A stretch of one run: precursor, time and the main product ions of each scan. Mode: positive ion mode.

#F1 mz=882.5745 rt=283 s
882.5829: I = 999
184.0734: I = 145
864.5783: I = 137
195.0371: I = 66
261.1220: I = 20
643.2951: I = 18
879.7910: I = 14
879.8212: I = 12
262.1119: I = 10
740.4794: I = 9
660.4225: I = 9
846.5667: I = 8
822.5621: I = 8
185.0785: I = 6

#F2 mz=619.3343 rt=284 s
565.2490: I = 999
431.1364: I = 698
321.0285: I = 602
509.1923: I = 190

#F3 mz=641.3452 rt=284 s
624.3195: I = 999
568.2585: I = 143
512.1939: I = 142
511.1913: I = 108
641.3459: I = 103
623.3159: I = 78
567.2596: I = 49
456.1279: I = 40

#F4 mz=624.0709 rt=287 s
511.1904: I = 999
567.2538: I = 973
510.1876: I = 536
512.1884: I = 357
568.2576: I = 307
455.1325: I = 227
566.2504: I = 211
280.1230: I = 182
336.1806: I = 179
223.0519: I = 172
279.1164: I = 148
335.1780: I = 146
272.2116: I = 143
337.1888: I = 139
399.0648: I = 115
454.1487: I = 114
224.0535: I = 106
621.3454: I = 100
454.1208: I = 99
509.1916: I = 90
435.1768: I = 79
273.2158: I = 77

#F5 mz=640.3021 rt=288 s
623.3159: I = 999
511.1914: I = 146
567.2542: I = 128
510.1887: I = 79
622.3125: I = 63

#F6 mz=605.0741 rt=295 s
217.0176: I = 999
411.0422: I = 895
587.0500: I = 245
544.9877: I = 48

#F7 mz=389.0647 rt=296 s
195.0364: I = 999
116.9690: I = 335
371.0554: I = 173
134.9793: I = 54
389.0656: I = 53

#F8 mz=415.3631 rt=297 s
415.3576: I = 999
151.0744: I = 688
177.0915: I = 185
191.1065: I = 179
355.1151: I = 122
155.0664: I = 97
205.1267: I = 83
301.1370: I = 73
177.1319: I = 65
165.0916: I = 62
359.1537: I = 55
355.0007: I = 55
355.0679: I = 55
163.0763: I = 50
397.0531: I = 39
175.1139: I = 39
159.1080: I = 37
149.0964: I = 36
148.8898: I = 36
141.0723: I = 35
256.9676: I = 31

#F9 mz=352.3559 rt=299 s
352.3594: I = 999
335.3304: I = 227
293.0046: I = 217
232.9831: I = 155
317.3281: I = 92
146.8760: I = 61
128.1098: I = 53
83.0845: I = 48
227.1090: I = 44
335.2784: I = 43
310.2074: I = 42
292.0240: I = 40
212.2048: I = 34
148.8872: I = 34
121.1034: I = 32
293.1696: I = 30
159.0801: I = 30
69.0759: I = 29
254.2554: I = 28
250.9955: I = 28
84.0833: I = 27
233.0066: I = 27

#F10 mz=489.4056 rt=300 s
489.4061: I = 999
59.0634: I = 236
195.0378: I = 210
456.3526: I = 154
295.1757: I = 120
433.2794: I = 116
237.0811: I = 108
432.2718: I = 90
295.1269: I = 71
376.2092: I = 48
195.0505: I = 40
448.1331: I = 35
59.0764: I = 35
377.2099: I = 32
321.1494: I = 30
272.9839: I = 27
429.3672: I = 17
324.9080: I = 15
295.2432: I = 14
58.0777: I = 13
212.1380: I = 12

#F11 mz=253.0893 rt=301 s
195.0363: I = 999
116.9686: I = 817
59.0643: I = 447
253.0892: I = 97
134.9783: I = 73

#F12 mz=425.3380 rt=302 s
195.0397: I = 999
155.0109: I = 593
149.0222: I = 291

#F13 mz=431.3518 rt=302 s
237.0825: I = 999
195.0353: I = 716
431.3505: I = 434
116.9692: I = 234
167.0697: I = 63
134.9791: I = 54
207.1012: I = 41

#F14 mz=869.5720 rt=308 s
184.0737: I = 999
675.5441: I = 686
851.5977: I = 523
185.0749: I = 118
729.4955: I = 111
675.2285: I = 82
525.3914: I = 61
481.2239: I = 59
866.8854: I = 45
851.6440: I = 44
850.6110: I = 44

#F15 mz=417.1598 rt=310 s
417.1634: I = 999
361.0966: I = 121
147.1152: I = 96
223.0944: I = 82
229.0008: I = 64
335.1788: I = 64
296.9904: I = 55
184.0696: I = 54
193.0409: I = 44
147.0216: I = 44
305.0373: I = 32
256.9998: I = 29
83.0483: I = 28
117.0740: I = 26
236.9739: I = 26
165.0352: I = 23
314.9879: I = 22
279.1122: I = 20
57.0751: I = 14
148.8996: I = 7
116.9664: I = 7

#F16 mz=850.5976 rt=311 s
850.5911: I = 999
832.5844: I = 865
184.0730: I = 249
791.5081: I = 41

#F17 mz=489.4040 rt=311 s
489.4021: I = 999
59.0655: I = 419
373.3048: I = 158
59.0758: I = 125
195.0336: I = 85
116.9674: I = 44
369.1126: I = 39

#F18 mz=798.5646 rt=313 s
798.5623: I = 999
780.5560: I = 155
184.0728: I = 154

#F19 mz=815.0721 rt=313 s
603.0331: I = 999
621.0397: I = 757
797.0638: I = 658
427.0127: I = 618
815.0715: I = 475
445.0168: I = 72
232.9871: I = 64
427.0452: I = 47

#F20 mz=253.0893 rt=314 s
195.0365: I = 999
116.9690: I = 720
59.0648: I = 406
253.0892: I = 93
134.9799: I = 61

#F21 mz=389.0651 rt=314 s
195.0367: I = 999
116.9688: I = 324
371.0551: I = 169
389.0647: I = 52
134.9788: I = 50

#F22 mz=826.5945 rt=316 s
808.5858: I = 999
826.5917: I = 836
184.0734: I = 262

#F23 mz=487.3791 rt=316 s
487.3810: I = 999
427.0101: I = 862
445.3702: I = 769
232.9838: I = 430
445.0292: I = 325
165.0973: I = 218
427.0335: I = 159
179.0741: I = 134
427.3529: I = 127
324.9096: I = 125
151.0808: I = 95
203.1180: I = 88
293.2054: I = 79
146.8736: I = 75
427.3710: I = 64
324.9019: I = 56

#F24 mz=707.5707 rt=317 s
707.5710: I = 999
648.4951: I = 305
524.5028: I = 179
494.4808: I = 55
518.4921: I = 41
500.4875: I = 25
185.0765: I = 18
648.5414: I = 14

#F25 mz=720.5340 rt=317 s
720.5360: I = 999
518.4930: I = 223
500.4741: I = 137
524.4930: I = 99
680.4288: I = 38
690.9950: I = 25
184.0733: I = 19
691.0191: I = 13
558.4966: I = 11

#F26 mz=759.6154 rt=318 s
701.5598: I = 999
184.0733: I = 404
759.6102: I = 118
576.5034: I = 106
699.3298: I = 77
618.5115: I = 52
701.6136: I = 50

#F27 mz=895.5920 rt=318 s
701.5596: I = 999
895.5924: I = 413
184.0742: I = 252
878.5461: I = 45

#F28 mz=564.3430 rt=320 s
564.3389: I = 999
219.1733: I = 515
346.1777: I = 430
260.1628: I = 256
195.0358: I = 171
467.2715: I = 122
346.2026: I = 73
547.3318: I = 71
116.9693: I = 54
370.0804: I = 35
151.0830: I = 30
371.0620: I = 23

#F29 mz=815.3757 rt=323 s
815.3697: I = 999
195.0351: I = 691
603.0295: I = 373
621.0383: I = 297
797.0586: I = 265
427.0127: I = 205
621.3464: I = 124
116.9692: I = 55
609.2643: I = 36

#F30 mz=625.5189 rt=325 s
625.5192: I = 999
195.0354: I = 246
339.2901: I = 120
623.5519: I = 18
116.9685: I = 17
393.3000: I = 15
431.3474: I = 12
269.2251: I = 11
203.1774: I = 10

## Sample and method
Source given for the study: Homo sapiens/Rattus norvegicus
Method: QTOF positive mode
Study: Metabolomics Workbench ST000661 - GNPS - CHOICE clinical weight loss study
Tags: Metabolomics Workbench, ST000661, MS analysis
